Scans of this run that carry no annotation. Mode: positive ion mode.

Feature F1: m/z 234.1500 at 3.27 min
#peak_mz	I [%]
84.0783	3
91.0549	2
109.1015	2
112.0821	2
137.0616	2
143.0858	3
144.0463	5
145.0891	3
156.0436	2
160.1009	3
162.0546	19
169.1203	4
171.0987	2
172.0782	8
173.0760	2
174.0900	4
186.0930	11
187.0981	3
187.1479	2
188.1090	4
190.0500	11
197.1150	4
198.1320	3
201.1153	38
202.0779	3
202.1280	3
203.1223	3
205.1264	2
205.9372	2
215.1285	7
216.1394	100
217.1393	8
218.1484	2
226.0831	3
234.1501	51

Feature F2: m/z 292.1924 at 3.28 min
#peak_mz	I [%]
84.0800	13
86.0943	19
111.0426	7
112.0886	7
116.0752	8
118.0646	7
122.0320	7
125.0557	8
129.0736	19
130.0633	14
132.0801	8
147.0998	7
160.1126	7
162.0938	14
165.0282	10
176.1055	9
191.0694	11
201.8189	8
202.1079	9
209.1087	14
211.0930	7
213.1486	7
232.0493	8
248.1321	12
249.1499	9
253.1508	8
254.1611	10
255.1254	7
255.1605	10
257.1321	8
270.1136	8
271.1026	11
281.0384	7
284.0821	7
290.1945	9
292.1932	100

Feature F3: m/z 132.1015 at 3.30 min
#peak_mz	I [%]
86.0951	100
121.9643	8
122.0169	8
132.1024	80

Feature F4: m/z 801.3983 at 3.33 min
#peak_mz	I [%]
116.0714	11
137.0548	8
166.0897	8
171.0955	8
185.0959	10
212.1016	7
212.1387	9
213.1271	16
238.1117	7
240.1374	10
251.1484	7
304.1295	20
305.1134	9
336.1280	7
339.2031	22
403.2020	29
404.2035	8
412.1895	12
483.1128	7
559.2353	8
561.2899	25
573.2454	10
589.2796	34
590.2790	18
715.3800	7
786.3506	8
798.2323	8
798.2937	14
798.3464	15
798.3870	22
799.2611	7
799.3030	9
799.3547	9
799.4165	16
799.8395	7
801.3945	100

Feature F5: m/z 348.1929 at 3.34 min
#peak_mz	I [%]
84.0785	7
116.0727	26
122.0273	7
129.1033	9
133.0664	9
136.0590	16
174.0974	8
177.1167	7
178.0901	7
185.0448	7
190.0905	7
197.1258	8
211.1172	10
224.1328	8
247.1409	9
259.1782	7
267.1048	7
268.1273	8
268.1875	7
272.2158	7
286.1519	7
286.1942	31
288.1993	7
302.1362	8
304.2019	34
305.2073	8
311.2190	8
312.1836	7
313.1791	10
330.1562	7
333.1912	7
337.2097	7
346.1354	8
346.2013	24
346.2657	18
348.1925	100

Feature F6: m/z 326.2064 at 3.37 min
#peak_mz	I [%]
86.0946	39
109.0641	24
110.0609	40
114.0664	27
120.0840	52
136.0744	32
149.0142	21
150.0558	26
157.1036	26
163.1476	26
169.0749	25
178.1216	28
190.1249	35
191.0509	21
216.0928	21
227.1392	28
235.1269	21
249.1501	26
251.1202	37
262.0950	22
264.1295	30
279.1527	28
283.1104	22
289.1786	26
290.0774	22
290.1748	24
291.1973	75
293.1820	26
299.1671	21
307.1009	24
307.1543	26
311.1300	28
313.6786	28
323.7856	22
324.2280	100
326.2064	63

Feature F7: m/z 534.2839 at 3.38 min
#peak_mz	I [%]
86.0920	5
128.0672	4
131.0815	5
132.1010	4
135.0803	5
149.0734	4
150.0908	6
156.0797	13
163.0414	9
175.0717	4
184.0709	6
185.0907	4
195.1249	5
197.1075	6
202.1334	5
209.1560	5
218.0801	4
231.0749	6
247.1329	5
263.1306	4
280.1015	6
285.0520	5
348.0957	5
350.0748	5
377.1849	5
401.1858	5
474.7779	5
475.1546	6
488.2737	11
515.2664	5
515.3104	5
531.1764	5
531.2502	15
532.1713	4
532.2444	11
534.2823	100

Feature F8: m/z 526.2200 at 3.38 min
#peak_mz	I [%]
84.0795	8
86.0956	11
110.0699	13
116.0723	9
120.0774	10
134.0943	9
148.0724	8
154.0850	9
156.0786	12
163.0914	9
235.0905	13
237.1038	12
251.1175	8
267.1153	12
279.1187	12
283.1114	11
295.1019	15
313.1126	17
325.1191	47
331.1852	8
335.1022	11
336.1189	10
353.1126	52
354.1200	23
385.1417	38
413.2298	9
443.2065	9
494.1946	81
495.1939	35
509.2298	11
523.1910	10
523.2787	14
524.1846	10
524.2824	29
524.3575	10
526.2194	100

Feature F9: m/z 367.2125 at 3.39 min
#peak_mz	I [%]
116.0709	89
119.0860	59
120.0809	41
141.0687	41
143.0962	37
148.0795	47
152.0570	76
156.0745	52
166.0480	47
171.1187	34
180.1045	40
182.1297	40
183.1275	34
190.1370	37
204.1054	46
214.1381	41
227.0587	39
247.1372	41
277.1956	35
290.1718	40
293.2135	37
294.2034	35
301.0726	40
303.1957	65
305.1940	72
320.2362	58
329.2235	44
335.1862	38
340.1361	36
346.6973	40
349.1932	47
351.2042	59
358.1337	40
364.2080	37
365.1850	70
365.2373	100

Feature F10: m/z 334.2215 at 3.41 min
#peak_mz	I [%]
84.0792	24
85.0750	26
86.0958	32
106.0277	38
116.0686	47
130.0871	60
131.0862	59
145.1044	24
151.0742	34
159.1208	24
162.0914	26
167.0705	29
183.1474	27
194.0441	28
197.1221	34
210.1507	31
217.1232	27
218.1515	24
236.1725	26
242.0473	28
246.1078	29
254.1241	26
271.1770	41
272.2243	34
274.2019	33
277.0467	25
289.1320	25
303.6731	28
312.7019	37
316.2314	25
323.6658	29
325.1883	30
326.1938	29
332.1498	41
332.2189	74
334.2232	100

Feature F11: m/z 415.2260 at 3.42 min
#peak_mz	I [%]
86.0944	18
116.0757	9
173.0604	10
176.1491	9
177.0582	10
183.0861	9
192.1003	12
206.0987	9
220.1363	37
233.0692	10
237.1601	29
238.1698	12
244.0981	10
250.1458	20
267.1745	18
271.1654	15
281.1316	8
289.1284	20
297.0803	14
307.2024	10
342.2454	10
357.1011	13
360.2708	10
372.1086	8
377.2818	16
386.2357	9
396.1695	9
396.2891	15
398.1219	10
405.1644	12
405.2534	9
412.2557	10
413.2180	26
413.2535	34
413.2998	71
415.2259	100

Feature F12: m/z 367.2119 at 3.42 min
#peak_mz	I [%]
86.0938	43
107.0462	24
114.0596	34
116.0759	22
120.0814	31
137.0632	21
149.0613	27
155.0696	38
164.1096	21
170.1225	26
187.1142	28
198.1035	24
209.0721	23
221.1208	25
221.1472	23
226.0703	24
237.1474	22
241.1608	21
245.1000	21
245.1234	30
321.2551	25
326.0695	24
329.1844	37
331.1865	34
338.0913	25
347.2148	26
348.1810	23
348.2249	29
349.2074	43
350.1872	35
350.2255	29
351.2233	37
365.1401	50
365.2009	100
365.2443	71
365.6888	23

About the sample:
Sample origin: Mus musculus
Mass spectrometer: maXis
Preparation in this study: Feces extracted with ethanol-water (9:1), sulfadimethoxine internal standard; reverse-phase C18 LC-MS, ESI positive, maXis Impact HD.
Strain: C57Bl/6
Material: feces
Genotype: Iga knockout
Method: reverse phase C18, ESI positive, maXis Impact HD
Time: 6 months
Health: no IgA
Extract: ethanol-water (9:1)
Antibiotics: none
Treatment: normal chow diet
Project: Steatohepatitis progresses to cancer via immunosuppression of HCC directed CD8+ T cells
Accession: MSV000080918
